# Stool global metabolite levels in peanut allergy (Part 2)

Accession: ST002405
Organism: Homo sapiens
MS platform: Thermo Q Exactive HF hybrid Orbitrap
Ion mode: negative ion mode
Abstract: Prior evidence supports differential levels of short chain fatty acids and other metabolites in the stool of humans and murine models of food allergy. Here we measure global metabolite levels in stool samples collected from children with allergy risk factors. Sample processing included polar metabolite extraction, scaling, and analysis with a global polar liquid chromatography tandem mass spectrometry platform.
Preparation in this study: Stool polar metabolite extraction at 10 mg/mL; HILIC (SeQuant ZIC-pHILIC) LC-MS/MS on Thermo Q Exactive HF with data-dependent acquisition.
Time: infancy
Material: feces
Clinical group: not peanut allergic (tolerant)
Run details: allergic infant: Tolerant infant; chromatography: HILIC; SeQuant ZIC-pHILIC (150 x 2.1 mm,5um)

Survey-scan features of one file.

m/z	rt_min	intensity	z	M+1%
189.0299	4.55	5.9e4	-	-
159.0849	4.55	5.7e4	-	-
75.0077	4.55	4.7e4	-	-
234.0802	4.55	4.3e4	-	-
316.1878	4.57	2.2e5	1	19
178.0506	4.57	1.4e5	-	-
130.0866	4.57	1.2e5	-	-
287.1246	4.57	7.6e4	-	-
158.0452	4.57	7.2e4	-	-
466.2923	4.57	6.7e4	-	-
302.1451	4.57	6.4e4	-	-
704.7833	4.57	6.2e4	-	-
655.3040	4.57	5.6e4	-	-
240.1353	4.57	4.6e4	-	-
315.1448	4.57	4.5e4	-	-
535.2865	4.57	4.0e4	-	-
292.0465	4.60	1.9e5	-	-
281.1394	4.60	1.8e5	-	-
106.0401	4.60	1.6e5	-	-
269.0596	4.60	9.0e4	-	-
103.0665	4.60	8.0e4	-	-
194.0778	4.60	5.6e4	-	-
101.0232	4.62	1.5e5	-	-
243.0985	4.62	9.5e4	-	-
173.0452	4.62	8.6e4	-	-
343.1986	4.62	8.4e4	-	-
297.2181	4.62	8.4e4	-	-
176.0380	4.62	8.1e4	-	-
186.0765	4.62	6.8e4	-	-
320.1335	4.62	6.5e4	-	-
161.0814	4.62	5.5e4	-	-
116.9336	4.62	5.2e4	-	-
137.0236	4.62	4.5e4	-	-
437.2546	4.62	4.4e4	-	-
436.1979	4.62	4.3e4	-	-
138.0189	4.65	3.5e5	-	-
227.1395	4.65	2.6e5	1	15
245.0928	4.65	2.0e5	-	-
286.1773	4.65	1.8e5	1	10
269.0455	4.65	1.6e5	-	-
185.1293	4.65	1.2e5	-	-
222.5927	4.65	1.1e5	-	-
123.9012	4.65	8.0e4	-	-
105.9350	4.65	6.0e4	-	-
605.2984	4.65	5.4e4	-	-
395.2078	4.65	5.3e4	-	-
208.0611	4.65	4.4e4	-	-
146.0240	4.65	4.3e4	-	-
432.2434	4.65	4.0e4	-	-
114.9355	4.67	1.5e5	-	-
304.0786	4.67	1.0e5	-	-
232.0283	4.67	9.7e4	-	-
229.1191	4.67	7.1e4	-	-
233.0387	4.67	6.7e4	-	-
149.0599	4.67	6.6e4	-	-
113.0236	4.67	6.1e4	-	-
123.0555	4.67	5.9e4	-	-
91.0391	4.67	5.4e4	-	-
114.0552	4.67	4.4e4	-	-
93.0336	4.70	1.8e5	-	-
364.1879	4.70	1.2e5	-	-
117.0775	4.70	1.2e5	-	-
151.0231	4.70	9.0e4	-	-
228.0733	4.70	8.0e4	-	-
322.1489	4.70	7.7e4	-	-
285.0727	4.70	6.9e4	-	-
144.0658	4.70	6.7e4	-	-
183.1024	4.70	6.6e4	-	-
111.0192	4.70	6.2e4	-	-
218.6084	4.70	5.0e4	-	-
126.0382	4.70	4.7e4	-	-
312.2373	4.70	4.3e4	-	-
125.8996	4.70	4.1e4	-	-
263.1037	4.72	3.0e5	1	19
167.0456	4.72	2.4e5	-	-
101.0237	4.72	1.7e5	-	-
126.0552	4.72	9.9e4	-	-
236.0926	4.72	8.5e4	-	-
123.9012	4.72	8.0e4	-	-
144.0449	4.72	7.4e4	-	-
389.1515	4.72	5.7e4	-	-
425.2820	4.72	5.3e4	-	-
149.0603	4.72	4.9e4	-	-
96.9688	4.72	4.9e4	-	-
382.2316	4.72	4.4e4	-	-
95.0240	4.72	4.1e4	-	-
170.0816	4.75	3.1e5	-	-
225.1070	4.75	2.0e5	-	-
198.0404	4.75	1.9e5	-	-
191.0573	4.75	9.5e4	-	-
379.1832	4.75	9.2e4	1	36
330.1305	4.75	7.8e4	-	-
231.5875	4.75	6.8e4	2	45
80.0106	4.75	5.0e4	-	-
245.1142	4.75	5.0e4	-	-
511.2855	4.75	4.6e4	-	-
171.0655	4.75	4.2e4	-	-
84.0080	4.78	3.0e5	-	-
255.0863	4.78	1.9e5	1	18
233.1692	4.78	8.5e4	-	-
195.0329	4.78	7.5e4	-	-
88.0394	4.78	6.1e4	-	-
273.1458	4.78	5.7e4	-	-
186.0770	4.78	5.6e4	-	-
131.0341	4.78	5.2e4	-	-
296.0999	4.78	4.7e4	-	-
159.0851	4.78	4.5e4	-	-
100.9846	4.80	2.4e5	-	-
106.0401	4.80	2.0e5	-	-
202.1279	4.80	1.8e5	-	-
189.0302	4.80	8.9e4	-	-
297.2184	4.80	8.6e4	-	-
129.0548	4.80	7.0e4	-	-
83.0240	4.80	5.8e4	-	-
123.0557	4.80	5.5e4	-	-
190.0174	4.80	5.1e4	-	-
101.0236	4.83	3.3e5	-	-
87.0589	4.83	2.6e5	-	-
152.0823	4.83	1.4e5	-	-
120.0197	4.83	1.3e5	-	-
234.1013	4.83	1.0e5	-	-
341.1716	4.83	1.0e5	-	-
239.1036	4.83	9.7e4	-	-
188.0924	4.83	8.7e4	-	-
573.7753	4.83	7.4e4	-	-
181.5901	4.83	5.4e4	-	-
98.0238	4.83	4.6e4	-	-
229.5824	4.85	2.9e5	2	16
153.0663	4.85	1.8e5	-	-
230.1394	4.85	1.1e5	-	-
117.0778	4.85	1.0e5	-	-
130.0866	4.85	8.2e4	-	-
235.1086	4.85	7.4e4	-	-
328.1878	4.85	7.1e4	-	-
221.0927	4.85	6.3e4	-	-
95.0242	4.85	5.1e4	-	-
93.0177	4.85	4.3e4	-	-
571.2985	4.87	8.0e4	-	-
265.1194	4.87	6.1e4	-	-
239.0491	4.87	5.7e4	-	-
131.0344	4.87	5.3e4	-	-
195.0856	4.87	4.2e4	-	-
399.2250	4.87	4.1e4	-	-
144.9748	4.89	1.7e5	-	-
279.1350	4.89	8.6e4	-	-
735.2696	4.89	5.8e4	-	-
194.0453	4.89	5.7e4	-	-
172.0607	4.89	5.6e4	-	-
262.1296	4.89	4.4e4	-	-
272.1616	4.92	1.2e5	-	-
573.2734	4.92	9.7e4	1	38
121.0115	4.92	8.0e4	-	-
198.0770	4.92	6.4e4	-	-
170.5831	4.92	6.4e4	-	-
113.0236	4.92	5.8e4	-	-
126.0382	4.92	5.0e4	-	-
587.2931	4.92	4.1e4	-	-
93.0334	4.94	2.4e5	-	-
143.1070	4.94	1.3e5	-	-
176.0382	4.94	1.3e5	-	-
655.3034	4.94	6.1e4	-	-
83.0240	4.94	5.2e4	-	-
165.0662	4.94	4.8e4	-	-
71.0127	4.94	4.6e4	-	-
120.0198	4.97	1.7e5	-	-
118.9924	4.97	9.9e4	-	-
716.2958	4.97	7.3e4	-	-
357.1432	4.97	6.5e4	-	-
236.5994	4.97	6.4e4	-	-
114.9355	4.97	6.4e4	-	-
196.0607	4.97	4.8e4	-	-
171.1135	4.97	4.4e4	-	-
121.0122	4.99	1.6e5	-	-
119.0395	4.99	1.1e5	-	-
95.9789	4.99	5.6e4	-	-
151.0506	5.01	3.2e5	-	-
126.0552	5.01	1.1e5	-	-
202.6297	5.01	6.9e4	-	-
216.0733	5.01	5.3e4	-	-
177.5869	5.01	4.8e4	-	-
116.0708	5.04	1.0e5	-	-
543.2672	5.04	6.3e4	-	-
100.9846	5.06	2.8e5	-	-
302.1720	5.06	2.3e5	1	16
131.0705	5.06	8.0e4	-	-
102.0631	5.06	7.7e4	-	-
634.2967	5.06	5.5e4	-	-
244.1174	5.09	1.9e5	2	31
272.1251	5.09	1.8e5	-	-
73.0283	5.09	1.7e5	-	-
213.1241	5.09	1.5e5	-	-
227.1036	5.09	1.1e5	-	-
190.0171	5.09	9.7e4	-	-
113.0344	5.09	9.4e4	-	-
220.0610	5.11	3.2e5	-	-
554.2830	5.11	2.0e5	-	-
101.0235	5.11	1.8e5	-	-
153.0660	5.11	1.4e5	-	-
106.0401	5.11	1.4e5	-	-
245.1391	5.11	1.0e5	-	-
369.1778	5.11	4.1e4	-	-
144.0656	5.14	3.1e5	-	-
138.0549	5.14	2.8e5	-	-
87.0732	5.14	1.9e5	-	-
133.0493	5.14	1.6e5	-	-
87.0562	5.14	1.5e5	-	-
99.0439	5.14	1.4e5	-	-
221.1024	5.14	1.2e5	-	-
118.9930	5.14	9.4e4	-	-
250.1041	5.14	7.8e4	-	-
270.0478	5.14	7.4e4	-	-
235.1175	5.16	1.4e5	-	-
87.0324	5.16	1.3e5	-	-
261.0879	5.16	9.4e4	-	-
193.0504	5.16	4.4e4	-	-
236.0979	5.19	1.5e5	-	-
361.2231	5.19	1.0e5	-	-
172.0972	5.21	3.2e5	-	-
115.0755	5.21	1.9e5	-	-
143.1069	5.21	1.8e5	-	-
126.0551	5.21	1.2e5	-	-
153.0293	5.21	1.2e5	-	-
220.0645	5.24	3.4e5	-	-
153.0659	5.24	1.8e5	-	-
704.2807	5.24	1.7e5	-	-
91.0541	5.24	1.3e5	-	-
145.0497	5.24	1.2e5	-	-
314.1722	5.24	1.1e5	-	-
555.3471	5.24	9.6e4	-	-
143.0345	5.24	5.8e4	-	-
183.0768	5.24	4.2e4	-	-
87.0357	5.27	2.4e5	-	-
482.2870	5.27	1.1e5	-	-
87.0230	5.27	7.2e4	-	-
129.0912	5.27	4.3e4	-	-
596.2936	5.27	4.2e4	-	-
112.9844	5.29	3.2e5	-	-
144.9746	5.29	1.7e5	-	-
171.1383	5.29	1.1e5	-	-
193.9943	5.29	9.1e4	-	-
107.8870	5.29	4.7e4	-	-
377.1211	5.29	4.5e4	-	-
121.7904	5.29	4.3e4	-	-
244.1124	5.31	2.2e5	-	-
117.0548	5.31	2.1e5	-	-
181.0362	5.31	1.9e5	-	-
121.0284	5.31	1.1e5	-	-
387.1757	5.31	1.1e5	-	-
473.2039	5.31	9.9e4	-	-
439.2697	5.31	8.9e4	-	-
215.7765	5.31	7.9e4	-	-
275.6424	5.31	5.2e4	-	-
336.1507	5.31	4.2e4	-	-
77.8137	5.31	4.0e4	-	-
232.1185	5.34	3.1e5	-	-
184.0608	5.34	1.9e5	-	-
126.0553	5.34	1.3e5	-	-
262.5712	5.34	9.7e4	-	-
573.7741	5.34	8.2e4	-	-
175.0967	5.34	4.5e4	-	-
107.8831	5.34	4.0e4	-	-
383.1194	5.36	9.5e4	-	-
193.0611	5.36	9.5e4	-	-
177.0396	5.36	9.3e4	-	-
114.0550	5.36	6.3e4	-	-
367.8425	5.36	4.6e4	-	-
178.0462	5.39	1.8e5	-	-
133.0498	5.39	1.8e5	-	-
89.0504	5.39	1.7e5	-	-
143.1071	5.39	1.5e5	-	-
183.4253	5.39	1.4e5	-	-
215.1034	5.39	1.3e5	-	-
123.0266	5.39	1.3e5	-	-
243.1345	5.39	1.2e5	-	-
334.1509	5.39	9.7e4	-	-
466.2917	5.39	8.0e4	-	-
121.7935	5.39	5.8e4	-	-
86.8516	5.41	3.6e5	-	-
537.2628	5.41	2.5e5	2	46
144.9748	5.41	1.7e5	-	-
188.0556	5.41	1.6e5	-	-
182.0285	5.41	1.3e5	-	-
392.1198	5.41	1.1e5	-	-
332.1825	5.41	1.0e5	-	-
109.0397	5.41	9.8e4	-	-
376.0937	5.41	9.3e4	-	-
232.1381	5.41	9.2e4	-	-
133.9909	5.41	8.9e4	-	-
425.1305	5.41	4.1e4	-	-
177.0221	5.44	2.0e5	-	-
145.0499	5.44	1.1e5	-	-
143.0340	5.44	1.1e5	-	-
91.0542	5.44	9.1e4	-	-
80.0107	5.44	8.8e4	-	-
130.0863	5.44	7.5e4	-	-
704.7837	5.44	7.5e4	-	-
408.1078	5.44	6.8e4	-	-
86.3666	5.44	6.2e4	-	-
153.0297	5.47	1.7e5	-	-
157.1227	5.47	1.6e5	-	-
459.1994	5.47	1.0e5	1	18
121.9989	5.47	9.5e4	-	-
290.0631	5.47	8.2e4	-	-
236.6000	5.47	7.2e4	-	-
99.0442	5.47	5.9e4	-	-
225.1482	5.50	2.4e5	-	-
153.0303	5.50	1.3e5	-	-
149.0272	5.50	1.3e5	-	-
122.0480	5.50	1.1e5	-	-
330.1096	5.50	8.9e4	-	-
271.1296	5.50	7.1e4	-	-
271.0574	5.50	6.8e4	-	-
115.0390	5.50	6.1e4	-	-
369.1330	5.50	5.8e4	-	-
308.0811	5.50	5.4e4	-	-
368.1771	5.50	5.2e4	-	-
227.0668	5.53	3.4e5	1	18
85.0284	5.53	2.9e5	-	-
178.0467	5.53	2.0e5	2	32
153.0662	5.53	1.7e5	-	-
335.6492	5.53	1.2e5	-	-
249.0994	5.53	9.7e4	-	-
357.1015	5.53	8.7e4	-	-
210.1255	5.53	6.4e4	-	-
229.0986	5.53	5.5e4	-	-
648.2888	5.53	5.2e4	-	-
77.9486	5.53	4.3e4	-	-
238.0717	5.55	3.6e5	1	16
188.0562	5.55	1.8e5	-	-
251.1037	5.55	7.2e4	-	-
123.9013	5.55	6.8e4	-	-
369.1774	5.55	5.0e4	-	-
139.0031	5.55	4.6e4	-	-
75.0076	5.55	4.5e4	-	-
102.0550	5.55	4.2e4	-	-
242.1074	5.57	1.0e5	-	-
145.0501	5.57	1.0e5	-	-
102.0632	5.57	6.5e4	-	-
221.0665	5.57	5.7e4	-	-
171.0657	5.57	5.7e4	-	-
384.1523	5.57	5.2e4	-	-
538.2659	5.57	4.7e4	-	-
146.0816	5.57	4.5e4	-	-
479.2389	5.57	4.4e4	-	-
286.1406	5.57	4.1e4	-	-
255.1600	5.60	1.1e5	-	-
252.0660	5.60	6.9e4	-	-
129.0550	5.60	6.2e4	-	-
158.0604	5.60	5.4e4	-	-
93.0178	5.60	5.0e4	-	-
169.7704	5.62	2.2e5	3	24
188.0467	5.62	1.6e5	-	-
204.1201	5.62	1.5e5	-	-
199.1698	5.62	1.5e5	-	-
139.0506	5.62	1.5e5	-	-
183.4258	5.62	1.4e5	-	-
453.1626	5.62	1.4e5	-	-
204.0147	5.62	1.3e5	-	-
135.0444	5.62	1.2e5	-	-
356.1825	5.62	1.1e5	-	-
251.1123	5.62	9.8e4	2	20
106.0402	5.62	9.6e4	-	-
296.1187	5.62	9.3e4	-	-
122.0486	5.62	9.0e4	-	-
323.1250	5.62	7.1e4	-	-
190.0505	5.62	6.5e4	-	-
260.0775	5.62	6.3e4	-	-
74.9896	5.62	5.8e4	-	-
196.0552	5.62	5.7e4	-	-
213.0877	5.62	5.2e4	-	-
271.1551	5.62	5.2e4	-	-
111.0554	5.62	5.1e4	-	-
269.0453	5.62	4.6e4	-	-
240.0988	5.62	4.5e4	-	-
511.3274	5.62	4.5e4	-	-
430.1618	5.65	1.8e5	-	-
143.1070	5.65	1.4e5	-	-
143.0344	5.65	1.1e5	-	-
166.0504	5.65	6.2e4	-	-
131.0704	5.65	6.1e4	-	-
165.0661	5.65	5.1e4	-	-
145.0694	5.65	5.0e4	-	-
226.0482	5.65	4.6e4	-	-
329.1828	5.68	9.5e4	-	-
362.0775	5.68	9.4e4	-	-
125.0347	5.68	6.3e4	-	-
169.0980	5.68	6.2e4	-	-
91.0389	5.68	5.7e4	-	-
254.1521	5.68	5.5e4	-	-
190.0538	5.68	4.2e4	-	-
255.0886	5.70	3.5e5	-	-
355.2239	5.70	3.0e5	1	22
356.6414	5.70	2.2e5	-	-
93.0335	5.70	1.9e5	-	-
179.0345	5.70	1.7e5	-	-
204.1185	5.70	1.6e5	-	-
939.3812	5.70	1.3e5	1	43
264.0514	5.70	8.3e4	-	-
322.1408	5.70	7.9e4	-	-
152.0459	5.70	7.3e4	-	-
